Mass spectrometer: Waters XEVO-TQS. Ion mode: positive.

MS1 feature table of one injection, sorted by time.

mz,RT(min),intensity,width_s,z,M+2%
740.972,9.30,1.2e8,10,-,-
741.099,9.30,1.2e8,10,-,-
766.963,9.30,1.2e8,10,-,-
735.274,9.30,1.2e8,16,-,-
735.210,9.30,1.2e8,18,-,-
765.363,9.30,1.2e8,12,-,-
767.155,9.30,1.2e8,10,-,-
716.260,9.30,1.2e8,10,-,-
788.473,9.30,1.1e8,8,-,-
767.283,9.30,1.1e8,10,-,-
735.338,9.30,1.1e8,14,-,-
735.402,9.30,1.1e8,16,-,-
788.537,9.30,1.0e8,8,-,-
735.466,9.30,1.0e8,14,-,-
735.530,9.30,9.7e7,12,-,-
788.601,9.30,9.7e7,8,-,-
735.594,9.30,8.6e7,12,-,-
359.462,9.33,1.1e8,8,-,-
359.526,9.33,9.3e7,6,-,-
144.376,9.40,1.3e8,10,-,-
145.465,9.43,1.3e8,12,-,-
147.386,9.43,1.3e8,10,-,-
146.425,9.43,1.3e8,10,-,-
147.450,9.43,1.3e8,10,-,-
145.529,9.43,1.1e8,8,-,-
146.361,9.43,1.1e8,8,-,-
144.312,9.43,1.1e8,8,-,-
146.297,9.43,9.9e7,8,-,-
147.514,9.43,9.4e7,8,-,-
146.233,9.43,8.8e7,8,-,-
147.898,9.43,3.8e7,6,-,-
148.026,9.43,3.7e7,6,-,-
616.261,9.50,2.2e7,6,-,-
616.390,9.50,2.1e7,6,-,-
616.069,9.50,2.1e7,6,-,-
616.646,9.50,2.0e7,6,-,-
615.877,9.50,2.0e7,6,-,-
616.453,9.50,2.0e7,6,-,-
616.005,9.50,2.0e7,6,-,-
616.133,9.50,1.9e7,6,-,-
